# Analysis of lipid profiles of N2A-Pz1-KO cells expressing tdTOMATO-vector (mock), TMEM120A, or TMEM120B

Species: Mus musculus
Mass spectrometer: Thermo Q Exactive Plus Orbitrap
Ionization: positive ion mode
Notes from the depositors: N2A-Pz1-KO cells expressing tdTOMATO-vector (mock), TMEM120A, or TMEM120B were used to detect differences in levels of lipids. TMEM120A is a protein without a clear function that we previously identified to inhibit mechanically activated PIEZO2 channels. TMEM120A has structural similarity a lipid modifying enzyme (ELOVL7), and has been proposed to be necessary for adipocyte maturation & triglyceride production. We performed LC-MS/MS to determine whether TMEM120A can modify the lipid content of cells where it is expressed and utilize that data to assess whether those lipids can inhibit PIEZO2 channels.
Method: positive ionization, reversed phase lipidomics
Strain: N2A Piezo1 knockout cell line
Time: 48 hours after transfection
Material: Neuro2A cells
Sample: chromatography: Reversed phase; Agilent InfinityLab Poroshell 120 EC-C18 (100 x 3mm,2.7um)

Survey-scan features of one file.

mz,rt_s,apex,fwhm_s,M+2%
668.5232,769,2.0e5,8,-
764.5788,770,1.3e6,13,-
651.5337,770,4.6e5,16,-
704.5532,770,4.1e5,12,-
551.3278,770,3.8e5,10,-
677.5596,770,3.5e5,13,-
804.6097,770,3.2e5,25,-
704.4956,770,2.9e5,10,-
704.4800,770,1.7e5,6,-
219.1739,770,1.7e5,13,-
794.5528,770,1.0e6,17,-
868.5897,770,1.0e6,24,-
802.5555,770,5.8e5,27,-
776.2952,770,5.7e5,11,-
1649.0812,770,4.6e5,8,-
508.4719,770,3.9e5,11,-
752.5717,770,3.8e5,15,-
520.3992,770,3.4e5,12,-
698.5556,770,3.0e5,12,-
534.4875,770,2.7e5,13,-
1796.0998,770,2.6e5,9,-
836.6366,770,2.5e5,8,-
691.5091,770,2.4e5,16,-
800.5905,770,1.8e5,7,-
366.3724,771,1.0e6,12,-
492.4405,771,9.6e5,10,-
469.3646,771,4.6e5,10,-
891.2999,771,3.6e5,23,-
1772.0997,771,3.2e5,9,100
1626.0854,771,3.0e5,13,-
717.9246,771,2.5e5,10,-
299.2727,771,2.5e5,10,-
988.6834,771,2.4e5,9,-
908.6012,771,2.2e5,5,-
824.5445,771,1.9e5,11,-
1798.1080,771,1.8e5,8,-
871.6296,771,1.8e5,8,-
910.5997,772,1.1e6,17,16
704.2380,772,4.7e5,13,-
833.5721,772,4.0e5,20,-
680.6175,772,3.4e5,13,-
1750.1176,772,3.3e5,11,72
1434.8420,772,3.0e5,12,-
931.5271,772,2.8e5,17,-
1429.8869,772,2.2e5,3,-
411.4303,772,1.7e5,5,-
1412.8606,773,9.3e5,7,-
1650.0856,773,3.7e5,8,-
714.5044,773,2.3e5,16,-
925.5185,773,2.3e5,7,-
226.1798,773,2.2e5,55,-
897.5843,773,2.0e5,8,-
795.5563,774,4.8e5,14,-
340.3205,774,4.0e5,18,-
1675.0976,774,2.8e5,12,-
875.5635,774,2.3e5,16,-
719.5682,774,2.0e5,8,-
721.2645,774,1.8e5,6,-
847.5679,774,1.6e5,5,-
832.5693,775,7.3e5,17,-
241.2521,775,6.6e5,10,-
341.3045,775,5.6e5,14,-
528.4981,775,4.2e5,12,-
893.5929,775,4.2e5,9,-
1723.0976,775,3.4e5,10,-
615.5341,775,3.3e5,9,-
1797.1029,775,2.9e5,8,-
622.4799,775,2.8e5,12,-
1699.0971,775,2.7e5,11,-
432.4042,775,2.7e5,11,-
653.9989,775,1.7e5,16,-
470.3682,775,1.6e5,9,-
776.5185,775,1.6e5,6,-
858.5242,775,1.3e6,12,-
427.3776,775,1.1e6,11,-
444.4042,775,1.0e6,12,-
605.3946,775,8.4e5,8,-
733.5465,775,7.9e5,13,-
653.5496,775,7.3e5,16,-
588.4828,775,3.8e5,13,-
824.5717,775,3.7e5,14,-
392.3880,775,3.6e5,10,-
820.5683,775,3.5e5,19,-
283.2990,775,2.9e5,8,-
552.5066,775,2.4e5,23,-
616.3855,775,2.2e5,8,-
606.5437,775,2.2e5,16,-
415.3775,775,2.0e5,6,-
462.1461,775,2.0e5,10,-
544.4718,775,2.0e5,7,-
432.8847,775,1.6e5,15,-
514.4825,776,6.9e5,10,-
913.5801,776,6.7e5,12,-
736.5845,776,5.1e5,12,-
662.4746,776,3.8e5,16,-
800.5458,776,2.7e5,17,-
412.4142,776,2.4e5,19,-
1155.7524,776,2.3e5,6,-
274.0916,776,2.2e5,13,-
760.5557,776,2.1e5,15,-
